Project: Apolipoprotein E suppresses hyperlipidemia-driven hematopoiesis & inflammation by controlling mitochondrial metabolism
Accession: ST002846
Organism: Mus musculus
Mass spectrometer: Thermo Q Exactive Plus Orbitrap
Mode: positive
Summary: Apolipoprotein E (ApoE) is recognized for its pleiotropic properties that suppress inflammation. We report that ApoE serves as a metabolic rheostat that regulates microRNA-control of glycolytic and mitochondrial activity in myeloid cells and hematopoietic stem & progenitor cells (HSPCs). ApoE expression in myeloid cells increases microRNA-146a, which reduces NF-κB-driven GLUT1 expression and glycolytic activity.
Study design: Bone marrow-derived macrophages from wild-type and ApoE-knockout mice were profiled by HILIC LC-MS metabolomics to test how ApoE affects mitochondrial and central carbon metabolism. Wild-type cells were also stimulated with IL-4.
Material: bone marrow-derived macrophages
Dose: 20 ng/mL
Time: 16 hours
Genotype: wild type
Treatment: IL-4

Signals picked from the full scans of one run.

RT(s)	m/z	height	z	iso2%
350	689.5315	1.4e5	-	-
350	649.5089	1.4e5	-	-
350	693.9354	1.4e5	-	-
350	698.1360	1.4e5	-	-
350	689.2313	1.4e5	-	-
350	671.9235	1.3e5	-	-
350	689.3313	1.3e5	-	-
350	632.3003	1.3e5	-	-
350	685.2306	1.3e5	-	-
350	636.6012	1.3e5	-	-
350	623.3940	1.3e5	-	-
350	698.3384	1.2e5	-	-
350	690.8779	1.2e5	-	-
350	686.0978	1.0e5	3	-
350	636.8038	1.0e5	-	-
350	735.9607	9.9e4	-	-
350	734.5686	9.9e4	-	-
350	631.9989	9.8e4	-	-
350	632.0661	9.7e4	3	-
350	709.8888	8.9e4	3	-
350	689.1308	8.8e4	2	-
350	729.5674	8.8e4	3	-
350	663.5192	7.5e4	-	-
350	774.7285	6.7e4	-	-
350	741.7121	5.4e4	-	-
352	671.7233	2.5e5	-	-
352	671.8235	2.0e5	-	-
352	693.7341	1.4e5	-	-
352	680.6239	1.3e5	-	-
352	758.2203	8.2e4	-	-
354	649.9104	2.3e5	-	-
354	184.0567	1.8e5	-	-
354	61.0399	1.6e5	-	-
354	200.0342	1.5e5	-	-
354	729.6783	1.1e5	-	-
354	693.6335	9.3e4	-	-
354	225.0832	8.0e4	-	-
354	698.4382	7.8e4	-	-
354	729.4581	6.0e4	-	-
355	102.0662	7.2e4	-	-
355	241.0604	7.2e4	-	-
355	220.0446	6.6e4	-	-
357	83.0633	6.8e4	-	-
369	744.7692	7.3e4	-	-
371	526.3140	8.7e4	-	-
374	752.2053	5.9e4	-	-
378	761.9672	1.1e5	-	-
378	764.3756	7.3e4	-	-
383	136.0616	8.2e5	-	-
383	158.1649	6.9e4	-	-
385	138.9381	1.1e5	-	-
386	104.9922	8.2e5	-	-
386	146.1650	6.1e5	-	-
386	202.9690	3.0e5	-	-
386	186.9951	2.1e5	-	-
386	218.9430	1.9e5	-	-
386	262.9777	1.2e5	-	-
388	146.1173	1.1e6	-	-
388	136.9400	6.5e5	-	-
388	222.0047	5.3e5	-	-
388	237.9786	2.1e5	-	-
388	206.0272	1.9e5	-	-
388	240.0652	1.2e5	-	-
388	247.0036	1.1e5	-	-
388	191.0078	1.1e5	-	-
388	278.9553	1.1e5	-	-
388	148.9609	6.8e4	-	-
390	196.9521	8.1e4	-	-
390	114.0612	6.6e4	-	-
391	152.0218	1.4e6	-	-
391	172.1190	1.2e6	-	-
391	260.1854	5.6e5	-	-
391	268.1037	1.7e5	-	-
391	526.2574	6.8e4	-	-
391	180.9780	6.7e4	-	-
393	166.0512	2.7e5	-	-
393	177.0744	1.8e5	-	-
393	137.0456	1.7e5	-	-
393	124.0238	1.1e5	-	-
393	150.1123	9.2e4	-	-
395	151.0711	1.7e5	-	-
395	240.0274	1.0e5	-	-
395	207.0778	9.7e4	-	-
396	114.0694	1.3e5	-	-
396	776.4103	7.9e4	-	-
396	185.0210	7.8e4	-	-
398	114.0619	1.8e5	-	-
400	81.9877	2.9e5	-	-
400	199.9988	2.3e5	-	-
400	86.0711	1.3e5	-	-
400	100.1119	1.2e5	-	-
400	304.2112	1.1e5	-	-
400	80.9930	7.3e4	-	-
401	225.0717	4.4e5	-	-
401	115.0630	2.9e5	-	-
401	114.0702	1.7e5	-	-
401	116.1068	1.0e5	-	-
401	65.0192	9.1e4	-	-
401	84.0573	8.7e4	-	-
401	114.0714	7.9e4	-	-
